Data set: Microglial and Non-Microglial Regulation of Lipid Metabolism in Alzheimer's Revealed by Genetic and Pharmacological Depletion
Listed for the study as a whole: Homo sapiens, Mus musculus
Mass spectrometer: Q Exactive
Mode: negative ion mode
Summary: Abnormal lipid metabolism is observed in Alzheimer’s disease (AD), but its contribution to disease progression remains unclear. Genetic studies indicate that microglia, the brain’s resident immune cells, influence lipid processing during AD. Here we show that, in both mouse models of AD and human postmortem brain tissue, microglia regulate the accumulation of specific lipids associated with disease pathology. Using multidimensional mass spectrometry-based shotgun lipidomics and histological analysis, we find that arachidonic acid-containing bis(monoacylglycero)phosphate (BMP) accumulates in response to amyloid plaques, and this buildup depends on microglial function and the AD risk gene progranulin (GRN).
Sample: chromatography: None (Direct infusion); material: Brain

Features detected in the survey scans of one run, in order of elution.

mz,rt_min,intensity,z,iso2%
534.237,3.64,6.6e3,-,-
509.176,3.64,6.0e3,-,-
871.559,3.64,5.9e3,-,-
738.387,3.64,5.6e3,-,-
944.507,3.64,5.3e3,-,-
511.228,3.64,5.0e3,-,-
623.282,3.64,4.6e3,-,-
551.260,3.64,4.2e3,-,-
830.624,3.65,5.2e3,-,-
643.552,3.65,4.3e3,-,-
968.939,3.68,1.3e4,-,-
597.426,3.68,1.1e4,-,-
665.312,3.68,6.8e3,-,-
942.804,3.68,6.6e3,-,-
507.197,3.68,6.2e3,-,-
824.351,3.68,4.8e3,-,-
536.978,3.68,3.8e3,-,-
709.438,3.69,1.1e5,-,-
823.578,3.69,7.2e4,-,-
710.430,3.69,7.1e4,-,-
836.531,3.69,6.6e4,-,-
890.636,3.69,5.6e4,1,-
789.544,3.69,5.3e4,-,-
771.528,3.69,5.2e4,-,-
852.501,3.69,5.1e4,-,-
883.530,3.69,3.3e4,-,-
841.531,3.69,3.0e4,1,-
878.599,3.69,3.0e4,1,-
792.543,3.69,2.8e4,1,-
862.632,3.69,2.4e4,-,-
748.523,3.69,2.3e4,-,-
832.604,3.69,2.3e4,-,-
904.615,3.69,2.2e4,-,-
818.523,3.69,2.0e4,-,-
862.604,3.69,1.9e4,-,-
779.559,3.69,1.5e4,-,-
736.502,3.69,1.5e4,1,-
776.556,3.69,1.4e4,-,-
807.546,3.69,1.4e4,-,-
524.275,3.69,1.3e4,-,-
764.534,3.69,1.1e4,-,-
819.628,3.69,1.1e4,1,62
577.448,3.69,1.1e4,-,-
542.372,3.69,1.1e4,-,-
764.556,3.69,1.0e4,-,-
767.396,3.69,9.9e3,-,-
863.562,3.69,9.7e3,-,-
894.573,3.69,9.2e3,-,-
849.656,3.69,9.0e3,-,-
780.469,3.69,8.9e3,-,-
789.522,3.69,8.9e3,-,-
816.608,3.69,8.8e3,-,-
922.605,3.69,8.2e3,-,-
737.486,3.69,8.0e3,-,-
854.516,3.69,7.8e3,-,-
860.590,3.69,7.1e3,-,-
785.504,3.69,6.8e3,-,-
507.218,3.69,6.7e3,-,-
866.500,3.69,6.1e3,-,-
627.528,3.69,6.0e3,-,-
763.522,3.69,5.8e3,-,-
544.369,3.69,5.6e3,-,-
595.271,3.69,5.4e3,-,-
850.605,3.69,5.4e3,-,-
779.477,3.69,5.4e3,-,-
513.340,3.69,5.2e3,-,-
507.322,3.69,4.9e3,-,-
505.218,3.69,4.7e3,-,-
519.197,3.69,4.6e3,-,-
553.240,3.69,4.3e3,-,-
525.208,3.69,4.1e3,-,-
574.475,3.69,3.9e3,-,-
906.594,3.69,3.7e3,-,-
820.603,3.69,3.7e3,-,-
681.575,3.69,3.7e3,-,-
858.655,3.69,3.5e3,-,-
519.233,3.69,3.2e3,-,-
826.512,3.70,7.0e4,-,-
849.638,3.70,3.6e4,1,-
786.525,3.70,3.1e4,1,-
866.542,3.70,1.3e4,-,-
752.497,3.70,1.2e4,1,-
876.525,3.70,1.2e4,-,-
870.554,3.70,1.0e4,-,-
847.559,3.70,1.0e4,-,-
799.484,3.70,9.9e3,-,-
822.557,3.70,9.7e3,-,-
783.489,3.70,9.6e3,-,-
830.518,3.70,9.5e3,-,-
724.518,3.70,9.3e3,-,-
768.456,3.70,8.8e3,-,-
872.516,3.70,8.0e3,1,-
560.400,3.70,7.6e3,1,-
790.593,3.70,6.0e3,-,-
801.498,3.70,5.8e3,-,-
525.244,3.70,5.4e3,-,-
892.612,3.70,5.2e3,-,-
856.496,3.70,5.1e3,-,-
579.445,3.70,5.0e3,-,-
842.587,3.70,4.7e3,-,-
